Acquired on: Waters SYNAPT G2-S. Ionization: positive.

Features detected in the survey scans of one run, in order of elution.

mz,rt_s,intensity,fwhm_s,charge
377.178,391,4.6e2,20,-
132.007,391,4.6e2,10,-
251.054,393,7.1e2,5,-
161.036,393,6.6e2,9,-
236.970,393,5.3e2,20,-
275.018,394,4.3e2,8,-
452.341,394,4.5e2,1,-
412.235,395,5.0e2,6,-
692.521,395,4.8e2,14,-
413.062,395,4.1e2,12,-
88.069,395,5.7e2,4,-
252.011,395,5.7e2,5,-
468.336,395,5.4e2,1,-
132.004,395,4.5e2,13,-
253.007,396,5.1e2,5,-
505.030,396,4.8e2,7,-
463.054,396,4.1e2,8,-
178.042,396,4.0e2,14,-
363.270,396,5.4e2,3,-
659.115,396,4.6e2,4,-
394.964,397,4.2e2,10,-
161.038,398,5.9e2,6,-
448.252,398,3.9e2,4,-
584.403,398,3.8e2,3,-
666.513,398,4.2e2,3,-
333.297,399,6.5e2,16,-
363.160,399,4.2e2,2,-
415.035,399,7.1e2,5,-
512.354,399,5.3e2,4,-
412.237,399,5.1e2,5,-
660.121,399,4.1e2,3,-
132.006,399,5.9e2,9,-
343.257,399,5.2e2,8,-
343.259,400,5.1e2,4,-
265.020,400,5.5e2,4,-
348.138,400,4.3e2,1,-
347.277,400,3.8e2,8,-
550.562,401,6.6e2,9,-
496.363,401,6.0e2,2,-
511.031,401,5.6e2,10,-
151.082,401,4.1e2,5,-
363.268,401,5.6e2,6,-
654.175,401,4.1e2,5,-
246.053,401,4.2e2,4,-
275.016,404,4.3e2,5,-
381.092,405,6.8e2,4,-
473.344,405,4.1e2,10,-
381.097,406,6.9e2,9,-
194.957,406,4.7e2,7,-
136.001,407,5.1e2,3,-
463.052,408,4.2e2,5,-
442.125,409,7.5e2,3,1
161.046,410,6.6e2,3,-
251.045,410,4.7e2,2,-
192.056,410,4.5e2,3,-
512.358,410,4.9e2,2,-
111.082,411,5.3e2,3,-
360.321,411,7.8e2,3,-
135.999,411,7.4e2,3,-
265.021,411,5.6e2,6,-
251.050,411,5.4e2,2,-
117.990,411,4.0e2,3,-
377.181,411,5.5e2,1,-
167.978,411,5.3e2,4,-
407.289,412,6.9e2,8,1
147.033,412,4.2e2,4,-
161.036,412,7.6e2,7,-
556.377,412,5.6e2,11,-
600.396,412,4.9e2,4,-
297.118,412,5.4e2,5,-
512.355,413,8.1e2,8,-
380.298,413,3.8e2,5,-
468.339,417,5.5e2,3,-
136.000,419,6.3e2,3,-
380.294,419,7.2e2,8,-
364.270,419,4.1e2,3,-
381.098,419,5.7e2,6,-
377.178,419,4.1e2,6,-
147.033,420,5.4e2,3,-
171.132,420,4.1e2,2,-
136.002,421,7.4e2,2,-
220.999,422,6.1e2,10,-
133.051,423,6.4e2,4,-
135.999,423,6.2e2,4,-
161.046,423,5.1e2,11,-
250.056,424,5.4e2,3,-
176.056,425,4.8e2,4,-
301.251,425,4.2e2,7,-
430.247,425,3.8e2,2,-
334.146,426,5.2e2,2,-
360.319,426,5.4e2,5,-
275.017,426,4.1e2,3,-
237.032,427,7.7e2,3,-
161.038,427,4.7e2,4,-
92.993,427,3.9e2,4,-
219.065,427,6.8e2,5,-
240.208,430,7.3e2,9,-
417.019,431,3.8e2,1,-
262.039,431,5.0e2,1,-
176.059,431,4.1e2,4,-
332.127,431,3.9e2,1,-
298.147,432,3.8e2,4,-
251.047,432,3.8e2,1,-
442.126,432,4.7e2,4,-
230.081,433,5.7e2,2,-
220.998,433,5.2e2,2,-
111.082,433,4.0e2,2,-
333.296,433,3.9e2,2,-
301.254,434,4.0e2,3,-
363.165,435,4.0e2,4,-
275.018,435,6.1e2,2,-
237.040,435,4.7e2,2,-
136.002,436,4.6e2,2,-
364.149,437,7.5e2,3,-
412.235,441,4.1e2,3,-
284.301,442,5.0e2,7,-
442.124,442,4.6e2,3,-
136.995,443,4.2e2,3,-
192.056,443,4.0e2,5,-
176.058,445,4.5e2,3,-
81.064,445,6.8e2,4,-
217.028,445,5.1e2,10,-
313.003,445,5.9e2,5,-
251.005,445,5.1e2,5,-
132.004,445,4.4e2,9,-
298.147,445,4.4e2,4,-
255.110,446,5.6e2,8,-
363.165,446,5.1e2,6,-
161.037,446,4.5e2,7,-
364.149,446,5.5e2,6,-
284.301,446,5.7e2,5,-
218.991,447,5.1e2,9,-
156.946,448,5.7e2,9,-
332.128,449,4.0e2,4,-
360.322,449,4.8e2,2,-
263.031,450,4.7e2,4,-
117.991,450,6.0e2,1,-
350.076,450,4.7e2,5,-
150.098,451,5.3e2,2,-
92.992,451,5.0e2,8,-
219.065,452,4.9e2,7,-
364.153,452,5.0e2,1,-
240.208,453,6.3e2,5,-
147.033,453,4.1e2,5,-
381.096,453,6.9e2,2,-
220.999,453,5.2e2,15,-
263.030,453,4.4e2,4,-
347.142,453,5.8e2,4,-
550.564,453,4.5e2,1,-
363.166,453,4.5e2,2,-
92.993,453,5.7e2,8,-
233.062,454,4.0e2,4,-
313.001,455,4.3e2,3,-
133.051,455,4.3e2,7,-
336.966,455,3.9e2,6,-
81.064,455,8.0e2,6,-
79.048,455,5.3e2,10,-
668.484,455,3.8e2,5,-
250.055,457,4.7e2,8,-
363.164,457,4.3e2,5,-
126.091,457,4.2e2,3,-
194.957,457,4.8e2,4,-
313.006,457,4.1e2,8,-
350.074,459,3.9e2,7,-
161.046,460,5.1e2,8,-
667.480,460,4.8e2,5,-
332.125,460,4.4e2,7,-
132.006,460,4.0e2,3,-
511.030,460,3.8e2,8,-
338.136,460,4.5e2,4,-
262.036,460,6.0e2,6,-
218.991,460,5.9e2,4,-
169.127,460,5.5e2,9,-
176.056,460,4.6e2,21,-
171.144,460,6.3e2,8,-
275.020,461,7.1e2,4,-
100.997,462,5.7e2,2,-
161.036,462,5.2e2,14,-
263.030,462,5.1e2,10,-
281.122,463,4.0e2,5,-
107.007,463,4.0e2,2,-
136.995,463,3.8e2,2,-
218.990,463,5.2e2,2,-
447.080,463,4.6e2,14,-
363.165,463,4.4e2,4,-
333.297,463,5.2e2,16,-
332.129,463,4.4e2,4,-
377.178,463,4.0e2,8,-
691.513,463,3.8e2,6,-
275.018,464,6.4e2,24,-
360.321,465,4.6e2,3,-
381.092,465,4.4e2,3,-
417.014,465,5.3e2,3,-
156.947,465,7.5e2,9,-
347.145,465,5.4e2,7,-
147.033,465,4.4e2,7,-
550.562,466,4.1e2,3,-
334.142,466,7.9e2,8,-
417.019,466,7.3e2,18,-
251.012,466,4.4e2,6,-
